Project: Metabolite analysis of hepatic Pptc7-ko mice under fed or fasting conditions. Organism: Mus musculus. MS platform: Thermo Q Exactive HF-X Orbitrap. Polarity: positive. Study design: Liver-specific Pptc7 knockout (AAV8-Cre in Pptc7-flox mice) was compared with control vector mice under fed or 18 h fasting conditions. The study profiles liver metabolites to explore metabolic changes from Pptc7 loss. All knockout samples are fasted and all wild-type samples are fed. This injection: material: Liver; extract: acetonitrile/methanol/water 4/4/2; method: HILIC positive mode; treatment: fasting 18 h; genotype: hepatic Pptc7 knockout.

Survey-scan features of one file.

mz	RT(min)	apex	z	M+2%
393.0777	10.12	5.5e5	-	-
768.1209	10.12	5.2e5	1	-
80.9645	10.12	5.0e5	-	-
814.1033	10.12	4.6e5	2	-
876.6094	10.12	4.4e5	1	-
130.0221	10.12	3.4e5	-	-
505.0581	10.12	2.7e5	-	-
169.9857	10.13	1.9e6	-	-
780.5511	10.13	8.2e5	-	-
688.5873	10.13	6.8e5	1	-
630.0734	10.13	6.5e5	-	-
938.6171	10.13	6.3e5	-	-
332.1452	10.13	3.2e5	-	-
127.0190	10.14	2.7e6	-	-
518.0926	10.14	1.9e6	-	-
125.6762	10.14	1.0e6	-	-
948.1288	10.14	5.7e5	-	-
149.0380	10.14	5.4e5	-	-
947.1280	10.14	5.4e5	-	-
168.0480	10.14	4.2e5	-	-
168.0452	10.14	4.0e5	-	-
887.0998	10.14	3.2e5	-	-
126.3691	10.15	1.1e6	-	-
350.1016	10.15	1.1e6	-	-
204.8389	10.17	2.4e6	-	-
203.4113	10.17	2.4e6	-	-
407.2390	10.17	8.5e5	-	-
663.1188	10.17	6.1e5	-	-
145.0495	10.18	2.2e6	-	-
144.1019	10.18	1.8e6	-	-
413.0896	10.18	8.4e5	-	-
866.1948	10.18	6.8e5	-	-
100.1121	10.18	3.2e5	-	-
704.1477	10.18	2.4e5	-	-
270.0640	10.19	2.0e6	1	-
126.0551	10.19	7.8e5	-	-
203.4076	10.19	6.4e5	-	-
282.1002	10.19	5.5e5	-	-
266.0554	10.19	5.1e5	-	-
560.0861	10.19	4.8e5	-	-
205.6186	10.19	3.2e5	-	-
252.0539	10.19	2.9e5	-	-
346.2225	10.20	2.1e6	1	-
367.1499	10.20	1.2e6	-	-
202.6438	10.20	3.7e5	-	-
596.0770	10.21	1.1e6	-	-
160.1081	10.21	7.9e5	-	-
117.0742	10.21	2.3e5	-	-
310.0566	10.22	2.4e6	-	-
259.0924	10.22	1.8e6	-	-
390.2482	10.22	8.6e5	-	-
168.0325	10.22	8.4e5	-	-
575.1416	10.22	8.3e5	-	-
332.0383	10.22	3.8e5	-	-
161.0921	10.22	3.8e5	-	-
146.0812	10.22	3.8e5	-	-
400.3419	10.22	3.5e5	-	-
139.1229	10.22	3.1e5	-	-
104.9926	10.23	1.2e6	-	-
124.0871	10.23	8.0e5	-	-
130.1591	10.23	4.3e5	-	-
182.0317	10.23	3.1e5	-	-
407.1106	10.23	3.1e5	-	-
102.0917	10.25	1.5e6	-	-
270.1310	10.25	6.6e5	-	-
542.0685	10.25	5.7e5	-	-
140.0019	10.25	5.5e5	-	-
222.0048	10.25	5.1e5	-	-
247.1958	10.25	3.7e5	-	-
249.1085	10.25	3.7e5	-	-
186.9955	10.25	2.5e5	-	-
134.1176	10.26	2.2e6	-	-
105.0427	10.26	1.3e6	-	-
74.0971	10.26	1.2e6	-	-
222.0548	10.26	9.8e5	-	-
248.4025	10.26	6.5e5	-	-
247.8929	10.26	6.0e5	-	-
144.9822	10.26	4.8e5	-	-
146.0189	10.26	4.5e5	-	-
189.0758	10.26	4.1e5	-	-
129.1024	10.26	3.4e5	-	-
852.1801	10.27	1.9e6	1	12
165.0509	10.27	1.4e6	-	-
169.9858	10.27	8.6e5	-	-
225.2073	10.27	7.9e5	-	-
251.1567	10.27	3.6e5	-	-
206.0774	10.27	2.8e5	-	-
232.1543	10.27	2.8e5	-	-
111.0556	10.27	2.7e5	-	-
113.1076	10.27	2.5e5	-	-
681.4829	10.27	2.3e5	-	-
86.0606	10.30	9.3e5	-	-
372.0834	10.30	6.0e5	-	-
167.0737	10.30	5.9e5	-	-
203.1391	10.30	3.6e5	-	-
114.0553	10.31	2.7e5	-	-
244.2635	10.31	2.5e5	-	-
178.1074	10.31	2.4e5	-	-
132.1020	10.31	2.5e6	1	-
157.0608	10.31	1.8e6	1	-
197.0896	10.31	1.6e6	1	-
360.2012	10.31	1.1e6	1	-
70.0658	10.31	9.7e5	-	-
274.2739	10.31	7.1e5	-	-
247.1288	10.31	6.4e5	-	-
378.1505	10.31	4.2e5	-	-
710.0959	10.31	4.2e5	1	-
111.0556	10.31	3.2e5	-	-
704.0813	10.31	3.0e5	-	-
426.3575	10.31	2.9e5	-	-
245.1497	10.31	2.7e5	-	-
147.0764	10.31	2.5e5	-	-
213.0635	10.31	2.5e5	-	-
688.1140	10.32	2.0e6	1	8
371.1131	10.32	1.3e6	1	-
148.0968	10.32	1.2e6	1	-
664.1164	10.32	9.4e5	1	-
382.1706	10.32	4.4e5	-	-
240.0842	10.32	3.8e5	-	-
792.5322	10.32	3.7e5	1	-
97.0765	10.32	3.6e5	-	-
400.1326	10.32	3.6e5	-	-
107.0900	10.32	2.8e5	-	-
260.1491	10.32	2.5e5	-	-
161.0920	10.33	7.8e5	-	-
359.2033	10.33	4.5e5	-	-
246.1448	10.33	3.4e5	-	-
125.0711	10.33	2.8e5	-	-
84.0450	10.33	2.6e5	-	-
114.0665	10.34	7.7e5	-	-
340.1754	10.35	2.4e6	1	-
838.1643	10.35	1.8e6	1	8
257.1243	10.35	7.4e5	-	-
374.2172	10.35	5.0e5	1	-
164.0294	10.35	4.5e5	-	-
145.0971	10.35	3.2e5	-	-
141.0658	10.35	3.1e5	-	-
156.0420	10.35	3.0e5	-	-
860.1463	10.35	2.4e5	-	-
663.4537	10.36	2.6e6	1	-
140.0682	10.36	1.8e6	-	-
386.2171	10.36	1.2e6	1	-
138.0581	10.36	1.1e6	-	-
131.0815	10.36	7.0e5	-	-
126.1027	10.36	6.2e5	-	-
245.0743	10.36	5.0e5	-	-
556.2185	10.36	4.5e5	1	-
230.2478	10.36	4.2e5	1	-
680.4802	10.36	4.1e5	-	-
685.4352	10.36	3.6e5	1	-
211.0124	10.36	3.0e5	-	-
721.5068	10.37	1.4e6	1	14
766.5169	10.37	1.1e6	1	20
246.0793	10.37	4.9e5	-	-
473.2647	10.37	4.0e5	1	-
518.2750	10.37	3.9e5	1	-
382.1355	10.37	2.9e5	-	-
367.1433	10.38	1.7e6	1	6
170.0923	10.38	1.3e6	1	-
752.5008	10.38	4.2e5	1	-
91.0588	10.39	1.2e6	1	-
134.0188	10.39	3.9e5	-	-
117.0661	10.39	2.7e5	-	-
190.1186	10.40	2.2e6	1	4
276.1264	10.40	1.7e6	1	5
162.1125	10.40	1.4e6	1	-
217.1183	10.41	4.1e5	-	-
111.0920	10.41	3.6e5	-	-
69.0454	10.41	3.5e5	-	-
194.1176	10.42	2.5e6	1	-
104.9927	10.42	1.1e6	-	-
126.1027	10.42	7.1e5	-	-
131.7057	10.42	3.8e5	-	-
665.4599	10.42	3.2e5	-	-
157.1699	10.42	3.2e5	-	-
288.0746	10.44	2.7e6	1	4
270.0641	10.44	2.3e6	1	5
310.0565	10.44	6.4e5	-	-
348.0899	10.44	3.7e5	-	-
457.1112	10.45	2.8e5	-	-
148.0790	10.46	1.8e6	1	-
322.1067	10.46	1.1e6	1	-
326.1080	10.46	9.0e5	1	-
290.0868	10.46	6.1e5	1	-
308.0981	10.46	3.3e5	-	-
131.3058	10.46	2.3e5	-	-
824.1477	10.47	4.7e5	-	-
190.1298	10.47	4.5e5	-	-
176.0407	10.47	4.1e5	-	-
285.1280	10.47	3.1e5	-	-
115.0506	10.47	2.9e5	-	-
87.0794	10.47	2.6e5	-	-
344.0885	10.47	2.4e5	-	-
249.1558	10.48	2.2e6	1	-
132.4493	10.48	1.3e6	-	-
131.7060	10.48	1.2e6	3	-
794.5232	10.48	1.1e6	1	20
170.0325	10.48	8.2e5	-	-
546.2808	10.48	4.1e5	1	-
264.1428	10.48	2.6e5	-	-
230.0447	10.48	2.5e5	-	-
332.2065	10.49	2.5e6	-	-
210.0541	10.49	6.4e5	-	-
248.1127	10.49	6.2e5	-	-
297.1113	10.49	3.2e5	-	-
270.0946	10.49	2.9e5	-	-
132.1752	10.51	2.1e6	-	-
131.9805	10.51	5.4e5	-	-
143.0816	10.52	7.2e5	-	-
333.2099	10.52	4.4e5	-	-
176.1282	10.53	1.3e6	-	-
131.0817	10.53	1.1e6	-	-
278.1420	10.53	8.8e5	-	-
376.2329	10.53	5.4e5	1	-
227.1251	10.53	2.7e5	-	-
217.1183	10.54	1.5e6	-	-
384.0892	10.54	1.4e6	1	8
100.0874	10.54	1.3e6	-	-
104.9927	10.54	8.7e5	-	-
116.1073	10.54	5.4e5	-	-
708.5116	10.54	3.3e5	1	-
470.0473	10.54	3.1e5	-	-
406.0712	10.54	2.8e5	-	-
120.0478	10.54	2.7e5	-	-
226.0685	10.55	1.3e6	1	-
190.0709	10.55	1.1e6	-	-
174.1125	10.55	9.5e5	-	-
191.1026	10.55	8.8e5	-	-
138.0581	10.55	8.7e5	-	-
130.0501	10.55	6.1e5	-	-
297.1058	10.55	3.2e5	-	-
120.0811	10.55	3.1e5	-	-
441.1416	10.56	6.2e5	1	-
234.0349	10.56	5.7e5	-	-
685.4353	10.56	4.0e5	1	-
262.1118	10.56	3.4e5	-	-
289.1188	10.56	2.6e5	-	-
182.0748	10.56	2.4e5	-	-
228.0266	10.56	2.4e5	-	-
283.0834	10.57	1.5e6	1	-
228.0979	10.57	1.4e6	1	-
118.0613	10.57	1.3e6	-	-
199.1011	10.57	1.3e6	1	-
198.0695	10.57	1.0e6	-	-
215.0962	10.57	7.3e5	-	-
152.1183	10.57	5.5e5	-	-
374.2172	10.57	5.3e5	-	-
328.1754	10.57	5.2e5	-	-
277.0964	10.57	4.2e5	-	-
463.1235	10.57	2.8e5	-	-
234.0772	10.57	2.5e5	-	-
199.1193	10.57	2.3e5	-	-
184.0903	10.58	2.5e6	1	-
411.1630	10.58	2.1e6	1	7
361.1650	10.58	1.3e6	-	-
243.0910	10.58	7.6e5	-	-
259.0858	10.58	6.4e5	-	-
228.0803	10.58	6.2e5	-	-
220.1055	10.58	5.3e5	-	-
710.2549	10.58	5.3e5	-	-
168.1131	10.58	4.8e5	-	-
201.1170	10.58	4.7e5	-	-
102.0666	10.58	4.5e5	-	-
230.3210	10.58	3.3e5	-	-
271.1400	10.58	3.3e5	-	-
426.1741	10.58	2.9e5	-	-
384.1143	10.58	2.8e5	-	-
208.0876	10.58	2.7e5	-	-
157.0972	10.58	2.6e5	-	-
267.0886	10.58	2.6e5	-	-
231.0932	10.59	1.8e6	-	-
233.1130	10.59	1.6e6	1	-
497.1403	10.59	1.0e6	1	16
229.1295	10.59	9.1e5	-	-
688.2744	10.59	8.3e5	1	20
686.2570	10.59	7.8e5	1	-
517.1898	10.59	7.6e5	-	-
227.1140	10.59	5.9e5	-	-
473.1637	10.59	5.4e5	1	-
174.0308	10.59	5.0e5	-	-
159.0764	10.59	4.6e5	-	-
413.1789	10.59	3.0e5	-	-
515.1740	10.59	3.0e5	-	-
104.0822	10.59	2.9e5	-	-
495.1246	10.59	2.7e5	-	-
520.1871	10.59	2.4e5	-	-
320.0909	10.59	2.4e5	-	-
427.2121	10.59	2.4e5	-	-
475.1790	10.59	2.3e5	-	-
379.1215	10.60	2.4e6	1	-
127.0326	10.60	2.2e6	-	-
381.1371	10.60	2.1e6	1	11
246.0908	10.60	1.8e6	-	-
541.2055	10.60	1.4e6	1	-
291.0984	10.60	8.9e5	-	-
206.0851	10.60	5.8e5	-	-
232.1176	10.60	5.2e5	-	-
229.8683	10.60	4.8e5	-	-
832.1146	10.60	4.8e5	1	-
490.1898	10.60	4.7e5	-	-
322.1858	10.60	4.7e5	-	-
192.1231	10.60	4.3e5	-	-
398.0950	10.60	3.4e5	-	-
258.1022	10.60	2.6e5	-	-
385.1288	10.60	2.4e5	-	-
303.1119	10.61	1.4e6	1	-
305.1276	10.61	1.1e6	-	-
301.0964	10.61	1.1e6	1	-
154.1339	10.61	1.1e6	-	-
245.0834	10.61	1.0e6	-	-
349.0997	10.61	9.5e5	-	-
347.1495	10.61	6.0e5	-	-
519.2234	10.61	6.0e5	-	-
789.1672	10.61	5.2e5	-	-
334.0983	10.61	3.9e5	-	-
273.1376	10.61	3.9e5	-	-
498.2049	10.61	3.3e5	-	-
95.0609	10.61	3.2e5	-	-
420.1072	10.61	2.7e5	-	-
267.1342	10.62	3.8e5	-	-
185.0982	10.62	3.4e5	-	-
153.9910	10.62	3.0e5	-	-
151.0536	10.63	1.7e6	-	-
582.0609	10.63	1.7e6	1	-
111.0267	10.63	9.6e5	-	-
328.0903	10.63	8.9e5	-	-
111.0244	10.63	4.9e5	-	-
304.1753	10.63	4.8e5	1	-
114.0916	10.63	4.3e5	-	-
100.0761	10.63	4.2e5	-	-
84.0446	10.63	3.4e5	-	-
180.0878	10.63	3.1e5	-	-
871.1865	10.63	2.8e5	-	-
274.1105	10.64	2.1e6	1	-
562.0961	10.64	1.3e6	1	-
212.0951	10.64	1.2e6	-	-
188.0043	10.64	1.1e6	-	-
772.4731	10.64	6.7e5	1	-
404.2280	10.64	4.6e5	-	-
849.2057	10.64	4.4e5	-	-
579.2618	10.64	2.9e5	-	-
558.2440	10.64	2.7e5	-	-
321.1046	10.64	2.7e5	-	-
78.0556	10.64	2.4e5	-	-
106.0867	10.65	2.4e6	-	-
717.1085	10.65	1.9e6	1	9
227.1026	10.65	1.7e6	-	-
161.0920	10.65	1.5e6	1	-
136.0618	10.65	1.4e6	-	-
157.0608	10.65	1.4e6	-	-
215.1026	10.65	9.3e5	-	-
349.1175	10.65	8.0e5	-	-
358.1856	10.65	7.4e5	1	-
368.1118	10.65	6.6e5	-	-
348.0702	10.65	5.5e5	-	-
130.0976	10.65	5.0e5	-	-
433.1748	10.65	4.4e5	-	-
919.1976	10.65	3.2e5	-	-
273.1081	10.65	3.1e5	-	-
291.1626	10.65	2.7e5	-	-
290.4539	10.65	2.5e5	-	-
289.8115	10.65	2.4e5	-	-
630.0709	10.66	2.3e6	1	7
132.0657	10.66	1.7e6	-	-
309.1286	10.66	1.1e6	-	-
897.2161	10.66	8.6e5	1	-
344.0907	10.66	7.7e5	-	-
174.0873	10.66	7.1e5	-	-
247.0934	10.66	6.5e5	-	-
115.0505	10.66	4.0e5	-	-
277.1393	10.66	3.9e5	-	-
175.1078	10.66	3.6e5	-	-
708.5117	10.66	3.5e5	-	-
652.0524	10.66	3.3e5	-	-
460.2689	10.66	2.6e5	-	-
177.0999	10.66	2.6e5	-	-
164.0918	10.66	2.6e5	-	-
266.1232	10.66	2.3e5	-	-
144.0656	10.67	1.7e6	1	-
405.0093	10.67	1.7e6	1	-
168.0655	10.67	7.9e5	-	-
422.0359	10.67	7.2e5	-	-
126.0551	10.67	6.7e5	-	-
96.0449	10.67	6.5e5	-	-
393.1687	10.67	5.0e5	-	-
291.1191	10.67	4.8e5	-	-
318.1660	10.67	4.8e5	-	-
625.1151	10.67	4.1e5	-	-
148.0603	10.67	3.6e5	-	-
315.1300	10.67	2.9e5	-	-
382.1710	10.67	2.7e5	-	-
233.1242	10.67	2.7e5	-	-
98.0605	10.67	2.7e5	-	-
86.0606	10.67	2.5e5	-	-
646.0422	10.67	2.4e5	-	-
357.1747	10.67	2.4e5	-	-
937.1548	10.68	1.1e6	1	-
386.0683	10.68	6.3e5	-	-
535.1641	10.68	4.9e5	-	-
470.1438	10.68	3.6e5	-	-
